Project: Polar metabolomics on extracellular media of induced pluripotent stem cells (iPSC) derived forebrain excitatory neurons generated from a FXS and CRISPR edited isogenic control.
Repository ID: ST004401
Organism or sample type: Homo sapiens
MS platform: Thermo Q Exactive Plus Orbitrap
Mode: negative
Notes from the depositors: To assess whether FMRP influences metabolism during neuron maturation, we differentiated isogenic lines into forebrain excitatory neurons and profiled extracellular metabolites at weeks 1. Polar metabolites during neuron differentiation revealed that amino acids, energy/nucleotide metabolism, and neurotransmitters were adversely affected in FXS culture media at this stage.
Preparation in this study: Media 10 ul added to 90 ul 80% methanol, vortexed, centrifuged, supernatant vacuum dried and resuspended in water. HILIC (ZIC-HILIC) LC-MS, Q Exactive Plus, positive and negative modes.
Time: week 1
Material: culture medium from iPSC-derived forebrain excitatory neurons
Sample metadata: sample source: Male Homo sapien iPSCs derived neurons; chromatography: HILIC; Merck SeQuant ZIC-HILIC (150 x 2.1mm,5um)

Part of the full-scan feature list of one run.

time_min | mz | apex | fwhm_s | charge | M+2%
0.23 | 106.040 | 1.1e7 | 6 | - | -
0.23 | 136.051 | 6.9e5 | 16 | - | -
0.38 | 166.053 | 1.3e6 | 17 | - | -
0.40 | 106.040 | 1.2e7 | 15 | - | -
0.57 | 166.053 | 1.4e6 | 12 | - | -
0.59 | 109.039 | 2.6e6 | 29 | - | -
0.59 | 120.056 | 1.4e6 | 31 | - | -
0.59 | 118.040 | 1.2e6 | 36 | - | -
0.59 | 136.051 | 8.8e5 | 25 | - | -
0.74 | 130.040 | 1.1e6 | 20 | - | -
0.76 | 106.040 | 1.1e7 | 6 | - | -
0.86 | 106.040 | 1.6e7 | 4 | - | -
0.86 | 118.040 | 1.5e6 | 6 | - | -
0.86 | 136.051 | 1.0e6 | 6 | - | -
0.88 | 107.035 | 6.7e6 | 36 | - | -
0.88 | 132.056 | 3.4e6 | 93 | - | -
0.88 | 130.040 | 1.3e6 | 7 | - | -
0.88 | 82.040 | 8.7e5 | 71 | - | -
0.88 | 90.008 | 8.1e5 | 76 | - | -
0.88 | 81.044 | 7.1e5 | 45 | - | -
1.05 | 166.053 | 1.3e6 | 20 | - | -
1.10 | 106.040 | 1.1e7 | 9 | - | -
1.20 | 106.040 | 1.4e7 | 17 | - | -
1.20 | 107.035 | 6.3e6 | 23 | - | -
1.20 | 120.056 | 1.4e6 | 34 | - | -
1.20 | 118.040 | 1.4e6 | 65 | - | -
1.20 | 130.040 | 1.3e6 | 47 | - | -
1.20 | 105.045 | 1.1e6 | 73 | - | -
1.20 | 136.051 | 9.5e5 | 50 | 1 | -
1.32 | 80.964 | 5.2e5 | 103 | - | -
1.52 | 120.056 | 1.3e6 | 6 | - | -
1.64 | 109.039 | 3.0e6 | 55 | - | -
1.64 | 81.044 | 8.4e5 | 29 | - | -
1.64 | 134.046 | 3.2e5 | 35 | - | -
1.78 | 106.040 | 1.1e7 | 10 | - | -
1.78 | 120.056 | 1.1e6 | 15 | - | -
1.78 | 130.040 | 1.0e6 | 10 | - | -
1.78 | 136.051 | 7.9e5 | 9 | - | -
1.86 | 311.169 | 5.9e5 | 11 | 1 | 6
1.88 | 106.040 | 1.0e7 | 7 | - | -
1.88 | 265.148 | 2.3e6 | 9 | 1 | 4
1.88 | 297.153 | 7.1e5 | 9 | 1 | 5
1.90 | 132.056 | 2.5e6 | 10 | - | -
1.93 | 253.217 | 1.7e6 | 10 | 1 | -
1.95 | 241.217 | 5.2e5 | 10 | 1 | -
1.95 | 239.201 | 4.3e5 | 10 | 1 | -
1.96 | 227.201 | 1.8e6 | 9 | 1 | -
1.96 | 248.080 | 5.0e5 | 10 | 2 | -
1.98 | 213.186 | 7.4e5 | 10 | - | -
1.98 | 236.096 | 1.4e6 | 7 | 1 | 5
1.98 | 374.245 | 1.2e6 | 9 | 1 | 3
1.98 | 225.186 | 6.9e5 | 9 | 1 | -
2.02 | 106.040 | 1.8e7 | 13 | 1 | -
2.02 | 107.035 | 8.7e6 | 19 | - | -
2.02 | 109.039 | 3.4e6 | 26 | - | -
2.02 | 118.040 | 1.7e6 | 7 | - | -
2.02 | 120.056 | 1.6e6 | 8 | - | -
2.02 | 92.024 | 1.6e6 | 46 | - | -
2.02 | 199.170 | 1.6e6 | 10 | 1 | -
2.02 | 130.040 | 1.5e6 | 11 | - | -
2.02 | 105.045 | 1.3e6 | 134 | - | -
2.02 | 136.051 | 1.2e6 | 14 | - | -
2.02 | 90.008 | 9.5e5 | 23 | - | -
2.02 | 117.020 | 3.7e5 | 7 | - | -
2.05 | 83.024 | 3.8e6 | 13 | - | -
2.07 | 233.561 | 9.7e5 | 7 | 2 | -
2.07 | 78.958 | 8.2e5 | 6 | - | -
2.07 | 171.138 | 4.4e5 | 11 | - | -
2.07 | 78.955 | 3.3e5 | 10 | - | -
2.08 | 499.110 | 6.6e5 | 3 | - | -
2.08 | 468.453 | 6.4e5 | 10 | 1 | -
2.08 | 500.118 | 3.8e5 | 4 | - | -
2.09 | 468.129 | 4.9e8 | 9 | 1 | 3
2.09 | 937.267 | 1.9e7 | 10 | 1 | 13
2.09 | 134.046 | 2.7e6 | 13 | - | -
2.09 | 117.033 | 9.9e5 | 10 | - | -
2.09 | 104.143 | 8.4e5 | 10 | - | -
2.12 | 467.796 | 4.6e5 | 10 | - | -
2.12 | 552.113 | 3.6e5 | 14 | - | -
2.12 | 87.041 | 3.6e5 | 10 | - | -
2.12 | 468.035 | 6.4e5 | 6 | - | -
2.12 | 468.183 | 5.0e5 | 11 | - | -
2.12 | 468.233 | 4.2e5 | 7 | - | -
2.12 | 468.213 | 3.3e5 | 9 | - | -
2.14 | 157.122 | 1.9e6 | 10 | 1 | -
2.14 | 143.107 | 1.6e6 | 4 | - | -
2.14 | 468.065 | 3.3e5 | 11 | - | -
2.15 | 420.068 | 3.4e5 | 13 | - | -
2.19 | 87.044 | 1.7e6 | 11 | 1 | -
2.21 | 143.107 | 1.3e7 | 9 | - | -
2.21 | 132.056 | 3.0e6 | 20 | - | -
2.24 | 107.043 | 7.0e5 | 30 | - | -
2.24 | 163.076 | 3.6e5 | 9 | - | -
2.24 | 111.055 | 3.1e5 | 20 | - | -
2.24 | 134.071 | 3.0e5 | 39 | - | -
2.24 | 568.055 | 4.0e5 | 14 | - | -
2.26 | 204.089 | 2.1e6 | 67 | - | -
2.26 | 234.113 | 8.9e5 | 7 | 1 | -
2.31 | 107.035 | 6.4e6 | 49 | - | -
2.33 | 118.040 | 1.2e6 | 23 | - | -
2.36 | 307.134 | 3.7e6 | 6 | 1 | 4
2.36 | 129.091 | 1.0e6 | 9 | 1 | -
2.36 | 200.129 | 3.3e5 | 7 | - | -
2.38 | 867.226 | 7.8e5 | 7 | 1 | -
2.38 | 797.183 | 5.5e5 | 7 | 1 | -
2.38 | 398.087 | 2.7e7 | 7 | 1 | 2
2.40 | 136.051 | 8.0e5 | 10 | - | -
2.43 | 285.126 | 9.9e5 | 6 | 1 | -
2.45 | 129.055 | 1.2e7 | 7 | 1 | -
2.45 | 115.075 | 1.0e6 | 7 | - | -
2.48 | 118.903 | 8.2e6 | 6 | - | -
2.48 | 160.896 | 2.4e6 | 6 | 1 | -
2.48 | 213.963 | 9.4e5 | 9 | 1 | 9
2.48 | 486.140 | 4.2e5 | 6 | 1 | -
2.55 | 116.906 | 1.0e7 | 11 | 1 | 1
2.55 | 120.900 | 3.6e6 | 11 | - | -
2.55 | 162.893 | 3.0e6 | 13 | 1 | 33
2.55 | 160.896 | 2.9e6 | 9 | - | -
2.55 | 122.897 | 3.9e5 | 13 | - | -
2.57 | 135.044 | 1.5e6 | 22 | - | -
2.62 | 398.087 | 2.8e7 | 45 | 1 | -
2.62 | 180.033 | 5.5e5 | 17 | 1 | -
2.64 | 797.183 | 1.5e6 | 37 | 1 | 8
2.64 | 118.040 | 1.1e6 | 6 | - | -
2.64 | 133.051 | 9.3e5 | 7 | - | -
2.64 | 498.013 | 3.9e5 | 45 | 1 | -
2.69 | 400.092 | 6.4e5 | 43 | 1 | -
2.71 | 420.069 | 3.6e5 | 55 | - | -
2.76 | 132.056 | 3.0e6 | 6 | - | -
2.79 | 118.040 | 1.2e6 | 7 | - | -
2.79 | 120.056 | 1.1e6 | 10 | - | -
2.79 | 133.051 | 9.1e5 | 9 | - | -
2.88 | 115.039 | 8.7e5 | 22 | 1 | -
2.93 | 133.051 | 1.1e6 | 24 | - | -
2.93 | 93.033 | 5.8e5 | 52 | - | -
2.95 | 222.099 | 7.5e5 | 18 | 1 | -
2.98 | 194.104 | 5.8e5 | 17 | - | -
3.00 | 106.040 | 1.1e7 | 6 | - | -
3.03 | 132.056 | 3.2e6 | 24 | - | -
3.03 | 136.051 | 8.9e5 | 47 | - | -
3.12 | 101.060 | 3.5e5 | 59 | - | -
3.17 | 82.945 | 4.7e6 | 6 | - | -
3.17 | 121.029 | 3.2e5 | 73 | - | -
3.19 | 135.011 | 5.7e5 | 16 | - | -
3.22 | 353.049 | 7.5e6 | 16 | 1 | 4
3.22 | 84.942 | 4.8e6 | 10 | - | -
3.27 | 126.935 | 1.9e7 | 13 | 1 | 69
3.27 | 82.945 | 7.2e6 | 7 | 1 | -
3.27 | 130.929 | 2.3e6 | 13 | - | -
3.27 | 86.939 | 8.2e5 | 13 | - | -
3.27 | 121.040 | 6.4e5 | 13 | - | -
3.34 | 84.942 | 4.4e6 | 7 | - | -
3.37 | 339.113 | 4.3e5 | 19 | 1 | -
3.39 | 188.092 | 4.4e5 | 27 | - | -
3.48 | 106.040 | 1.5e7 | 19 | 1 | -
3.48 | 107.035 | 7.9e6 | 43 | - | -
3.48 | 132.056 | 3.9e6 | 22 | - | -
3.48 | 87.044 | 2.9e6 | 7 | - | -
3.48 | 118.040 | 1.5e6 | 77 | 1 | -
3.48 | 120.056 | 1.5e6 | 94 | - | -
3.48 | 130.040 | 1.4e6 | 51 | - | -
3.48 | 133.051 | 1.3e6 | 52 | 1 | -
3.48 | 92.024 | 1.3e6 | 88 | 1 | 11
3.48 | 82.028 | 1.2e6 | 67 | 1 | 9
3.48 | 136.051 | 1.1e6 | 17 | - | -
3.48 | 159.067 | 1.1e6 | 134 | 1 | -
3.48 | 122.035 | 1.0e6 | 65 | 1 | 5
3.48 | 124.050 | 8.5e5 | 94 | - | -
3.48 | 90.008 | 8.5e5 | 22 | - | -
3.48 | 82.040 | 8.2e5 | 94 | - | -
3.48 | 175.062 | 7.9e5 | 94 | 1 | -
3.48 | 81.044 | 7.8e5 | 153 | - | -
3.48 | 108.019 | 6.7e5 | 12 | - | -
3.48 | 93.008 | 6.5e5 | 121 | - | -
3.48 | 198.078 | 6.1e5 | 162 | 1 | -
3.48 | 172.062 | 6.1e5 | 134 | 1 | -
3.48 | 144.056 | 6.0e5 | 127 | 1 | 39
3.48 | 173.082 | 5.4e5 | 65 | 1 | -
3.48 | 149.046 | 5.1e5 | 92 | - | -
3.48 | 213.089 | 5.0e5 | 134 | 1 | -
3.48 | 173.046 | 4.4e5 | 162 | - | -
3.48 | 202.073 | 4.4e5 | 65 | - | -
3.48 | 210.078 | 3.9e5 | 134 | - | -
3.48 | 116.024 | 3.7e5 | 101 | - | -
3.48 | 184.062 | 3.7e5 | 134 | - | -
3.48 | 161.046 | 3.5e5 | 92 | - | -
3.48 | 158.046 | 3.5e5 | 94 | - | -
3.48 | 134.071 | 3.3e5 | 64 | - | -
3.48 | 76.003 | 3.2e5 | 10 | - | -
3.48 | 185.083 | 3.1e5 | 144 | 1 | -
3.48 | 200.094 | 3.0e5 | 101 | - | -
3.55 | 87.044 | 6.3e6 | 10 | - | -
3.55 | 166.053 | 1.2e6 | 89 | - | -
3.70 | 137.035 | 1.5e6 | 22 | 1 | -
3.70 | 93.045 | 5.7e5 | 17 | - | -
3.72 | 87.044 | 5.7e6 | 14 | - | -
3.80 | 106.040 | 1.2e7 | 9 | - | -
3.80 | 168.066 | 2.9e6 | 16 | 1 | -
3.80 | 150.055 | 7.3e5 | 16 | - | -
3.82 | 468.129 | 5.9e5 | 3 | 1 | -
3.87 | 106.040 | 1.0e7 | 9 | - | -
3.89 | 174.076 | 1.0e6 | 25 | - | -
4.01 | 166.053 | 1.2e6 | 42 | - | -
4.06 | 106.040 | 1.2e7 | 7 | - | -
4.06 | 107.035 | 6.4e6 | 9 | - | -
4.06 | 132.056 | 2.9e6 | 91 | - | -
4.06 | 105.045 | 9.2e5 | 35 | 1 | -
4.06 | 136.051 | 8.9e5 | 36 | 1 | -
4.06 | 90.008 | 7.6e5 | 46 | - | -
4.06 | 216.089 | 3.5e5 | 134 | - | -
4.21 | 118.040 | 1.1e6 | 13 | - | -
4.25 | 134.046 | 9.1e5 | 20 | - | -
4.28 | 106.040 | 1.0e7 | 10 | - | -
4.28 | 107.035 | 5.6e6 | 13 | - | -
4.28 | 87.007 | 3.4e6 | 17 | 1 | 4
4.28 | 136.051 | 8.2e5 | 74 | - | -
4.30 | 133.051 | 9.0e5 | 15 | - | -
4.35 | 92.974 | 4.9e6 | 13 | 1 | 36
4.35 | 220.101 | 1.3e6 | 19 | 1 | -
4.43 | 468.129 | 5.9e5 | 4 | 1 | -
4.45 | 166.053 | 1.2e6 | 16 | - | -
4.47 | 90.008 | 5.7e5 | 12 | - | -
4.47 | 80.964 | 4.2e5 | 60 | - | -
4.50 | 114.055 | 5.2e5 | 39 | - | -
4.54 | 218.103 | 2.2e6 | 27 | 1 | -
4.57 | 106.040 | 9.6e6 | 10 | - | -
4.59 | 107.035 | 5.4e6 | 7 | - | -
4.64 | 118.040 | 1.1e6 | 26 | - | -
4.64 | 130.040 | 1.0e6 | 75 | - | -
4.64 | 133.051 | 9.4e5 | 72 | - | -
4.64 | 92.024 | 9.3e5 | 62 | - | -
4.64 | 107.043 | 6.2e5 | 60 | - | -
4.83 | 164.062 | 3.2e5 | 7 | - | -
4.86 | 169.097 | 5.1e5 | 31 | - | -
4.86 | 87.044 | 4.3e5 | 44 | - | -
4.88 | 134.046 | 6.5e5 | 6 | 1 | -
4.90 | 164.071 | 8.8e7 | 16 | 1 | -
4.90 | 106.040 | 1.1e7 | 10 | - | -
4.90 | 326.125 | 4.0e6 | 14 | 1 | 2
4.90 | 147.044 | 3.9e6 | 10 | - | -
4.90 | 206.082 | 7.6e5 | 16 | - | -
4.90 | 249.049 | 3.4e5 | 24 | - | -
4.93 | 107.035 | 6.1e6 | 34 | - | -
4.93 | 145.051 | 2.3e6 | 30 | - | -
4.93 | 91.029 | 1.5e6 | 11 | - | -
4.93 | 134.035 | 1.1e6 | 9 | - | -
4.93 | 148.051 | 1.0e6 | 31 | 1 | -
4.93 | 105.045 | 9.2e5 | 76 | - | -
4.93 | 90.008 | 6.6e5 | 47 | - | -
4.93 | 123.055 | 6.2e5 | 34 | - | -
4.93 | 130.086 | 6.1e5 | 36 | - | -
4.93 | 81.044 | 6.0e5 | 42 | - | -
4.93 | 170.091 | 4.9e5 | 16 | - | -
4.93 | 214.073 | 4.8e5 | 17 | - | -
4.93 | 165.068 | 3.5e5 | 14 | - | -
4.93 | 237.124 | 1.1e6 | 29 | - | -
4.93 | 282.135 | 7.0e5 | 14 | 1 | 1
4.95 | 351.133 | 9.3e5 | 19 | - | -
4.95 | 180.066 | 9.0e5 | 13 | 1 | -
4.95 | 164.065 | 6.1e5 | 9 | - | -
4.95 | 148.048 | 3.9e5 | 17 | - | -
5.00 | 134.046 | 6.5e5 | 16 | - | -
5.02 | 192.066 | 3.1e5 | 24 | - | -
5.09 | 106.040 | 8.9e6 | 11 | - | -
5.09 | 89.023 | 6.5e6 | 6 | - | -
5.09 | 328.046 | 1.5e6 | 17 | - | -
5.12 | 172.097 | 3.8e5 | 23 | - | -
5.12 | 135.030 | 3.5e5 | 22 | - | -
5.14 | 292.141 | 1.1e6 | 23 | - | -
5.21 | 89.023 | 1.7e7 | 10 | - | -
5.26 | 90.026 | 6.3e5 | 17 | - | -
5.29 | 132.056 | 2.1e6 | 12 | - | -
5.29 | 166.053 | 1.0e6 | 26 | - | -
5.34 | 146.965 | 1.1e6 | 10 | - | -
5.39 | 322.069 | 7.6e5 | 6 | 1 | 4
5.41 | 89.023 | 8.1e6 | 9 | - | -
5.41 | 209.949 | 6.9e5 | 6 | - | -
5.45 | 80.964 | 4.5e5 | 6 | - | -
5.48 | 130.040 | 7.5e5 | 6 | - | -
5.48 | 93.033 | 5.8e5 | 143 | 1 | -
5.50 | 128.034 | 1.4e6 | 6 | - | -
5.53 | 106.040 | 8.8e6 | 18 | - | -
5.53 | 132.056 | 2.4e6 | 13 | - | -
5.53 | 118.040 | 1.0e6 | 14 | - | -
5.53 | 134.035 | 8.1e5 | 36 | - | -
5.53 | 136.051 | 6.2e5 | 11 | - | -
5.55 | 94.979 | 1.4e6 | 76 | - | -
5.60 | 79.955 | 1.3e6 | 6 | - | -
5.60 | 80.964 | 4.5e5 | 7 | - | -
5.60 | 237.101 | 1.0e6 | 20 | - | -
5.62 | 122.975 | 1.4e6 | 10 | - | -
5.62 | 237.208 | 4.8e5 | 17 | - | -
5.62 | 129.038 | 4.8e5 | 7 | - | -
5.64 | 91.029 | 9.4e5 | 10 | - | -
5.64 | 92.024 | 6.0e5 | 8 | - | -
5.64 | 235.076 | 5.6e5 | 7 | - | -
5.65 | 237.091 | 2.9e8 | 17 | 1 | 5
5.65 | 259.073 | 7.6e5 | 23 | - | -
5.65 | 478.189 | 3.8e5 | 13 | - | -
5.67 | 475.191 | 2.3e7 | 14 | 1 | 8
5.67 | 238.089 | 1.4e6 | 19 | - | -
5.69 | 79.955 | 1.7e6 | 6 | - | -
5.69 | 237.211 | 5.0e5 | 4 | - | -
5.69 | 236.977 | 4.2e5 | 10 | - | -
5.70 | 237.060 | 3.1e5 | 7 | - | -
5.71 | 128.034 | 1.2e7 | 17 | 1 | -
5.71 | 237.055 | 5.3e5 | 7 | - | -
5.71 | 80.964 | 4.2e5 | 7 | - | -
5.74 | 130.086 | 1.3e8 | 17 | 1 | -
5.74 | 83.024 | 1.4e6 | 10 | - | -
5.74 | 79.955 | 1.2e6 | 10 | - | -
5.76 | 106.040 | 1.1e7 | 6 | 1 | 2
5.76 | 107.035 | 5.0e6 | 6 | 1 | -
5.76 | 132.055 | 2.4e6 | 7 | 1 | -
5.76 | 109.039 | 2.3e6 | 6 | - | -
5.76 | 122.975 | 1.2e6 | 13 | - | -
5.76 | 157.051 | 1.1e6 | 7 | - | -
5.76 | 121.051 | 1.1e6 | 4 | - | -
5.76 | 171.067 | 9.4e5 | 7 | - | -
5.76 | 133.051 | 8.7e5 | 7 | - | -
5.76 | 136.051 | 8.2e5 | 7 | - | -
5.76 | 90.008 | 7.6e5 | 7 | - | -
5.76 | 105.045 | 6.6e5 | 7 | - | -
5.76 | 175.062 | 6.1e5 | 6 | - | -
5.76 | 189.078 | 5.3e5 | 4 | - | -
5.76 | 131.083 | 4.7e5 | 18 | - | -
5.76 | 162.066 | 4.4e5 | 7 | - | -
5.76 | 198.078 | 4.2e5 | 7 | - | -
5.76 | 121.040 | 4.0e5 | 6 | - | -
5.76 | 146.071 | 3.8e5 | 6 | - | -
5.76 | 137.103 | 3.7e5 | 18 | - | -
5.76 | 160.051 | 3.4e5 | 6 | - | -
5.76 | 237.056 | 3.3e5 | 4 | - | -
5.76 | 119.024 | 3.1e5 | 6 | - | -
5.78 | 130.092 | 8.8e5 | 11 | - | -
5.78 | 93.033 | 6.1e5 | 24 | - | -
5.78 | 108.019 | 4.7e5 | 7 | - | -
5.78 | 110.035 | 4.4e5 | 7 | - | -
5.78 | 149.046 | 4.4e5 | 10 | - | -
5.78 | 80.964 | 4.3e5 | 4 | - | -
5.86 | 76.969 | 4.3e5 | 21 | - | -
5.86 | 548.196 | 3.1e5 | 11 | - | -
5.88 | 107.035 | 4.5e6 | 14 | - | -
5.90 | 148.043 | 2.7e6 | 16 | - | -
5.90 | 130.082 | 3.5e5 | 7 | - | -
5.93 | 203.082 | 1.4e7 | 17 | 1 | 1
5.93 | 116.049 | 3.2e5 | 16 | - | -
5.95 | 497.173 | 3.1e6 | 10 | 1 | 8
5.95 | 411.057 | 3.4e5 | 10 | - | -
5.95 | 603.235 | 3.2e5 | 8 | 1 | 7
5.97 | 516.224 | 1.4e6 | 13 | 1 | 4
5.98 | 463.164 | 4.7e5 | 10 | - | -
6.00 | 322.069 | 7.3e5 | 10 | 1 | 4
6.02 | 145.051 | 1.9e6 | 10 | - | -
6.02 | 91.029 | 1.2e6 | 17 | - | -
6.02 | 130.040 | 8.2e5 | 9 | - | -
6.02 | 82.028 | 6.5e5 | 56 | - | -
6.05 | 80.964 | 4.5e5 | 30 | - | -
6.05 | 225.064 | 3.0e5 | 17 | - | -
6.07 | 278.125 | 2.3e6 | 13 | 1 | -
6.07 | 158.081 | 9.6e5 | 14 | 1 | -
6.07 | 93.033 | 5.2e5 | 30 | - | -
6.09 | 137.035 | 5.9e5 | 16 | 1 | -
6.09 | 134.046 | 3.4e5 | 13 | - | -
6.12 | 106.980 | 3.9e5 | 49 | - | -
6.19 | 497.173 | 6.6e5 | 3 | - | -
6.19 | 475.191 | 4.9e5 | 6 | - | -
6.19 | 468.129 | 3.5e5 | 6 | - | -
6.21 | 145.051 | 1.5e6 | 9 | - | -
6.21 | 130.040 | 6.5e5 | 7 | - | -
6.26 | 106.040 | 6.3e6 | 9 | - | -
6.26 | 107.035 | 3.9e6 | 32 | - | -
6.26 | 132.056 | 1.9e6 | 17 | - | -
6.31 | 94.979 | 1.9e6 | 46 | - | -
6.31 | 166.053 | 1.0e6 | 74 | - | -
6.31 | 122.975 | 6.8e5 | 26 | - | -
6.36 | 174.076 | 4.0e5 | 24 | - | -
6.41 | 117.074 | 7.8e5 | 6 | - | -
6.41 | 134.046 | 3.6e5 | 17 | - | -
6.43 | 106.040 | 7.6e6 | 13 | - | -
6.43 | 132.056 | 1.9e6 | 9 | - | -
6.43 | 83.024 | 1.6e6 | 36 | - | -
6.43 | 91.029 | 1.0e6 | 25 | 1 | -
6.43 | 81.044 | 4.8e5 | 46 | - | -
6.43 | 80.964 | 4.6e5 | 10 | - | -
6.43 | 151.025 | 4.1e5 | 16 | - | -
6.50 | 116.065 | 4.5e5 | 6 | - | -
6.55 | 116.071 | 8.0e7 | 9 | 1 | -
6.55 | 117.074 | 4.5e6 | 16 | 1 | -
6.55 | 114.055 | 1.2e6 | 7 | - | -
6.55 | 83.024 | 7.5e5 | 6 | - | -
6.57 | 132.056 | 1.8e6 | 14 | - | -
6.60 | 116.066 | 5.4e5 | 7 | - | -
6.60 | 276.109 | 3.0e5 | 14 | 1 | -
6.65 | 115.058 | 4.5e5 | 4 | - | -
6.65 | 172.957 | 4.1e5 | 49 | - | -
6.67 | 172.061 | 3.2e6 | 21 | - | -
6.67 | 116.067 | 3.7e5 | 14 | - | -
6.69 | 306.120 | 1.2e6 | 15 | 1 | -
6.69 | 128.071 | 5.6e5 | 26 | - | -
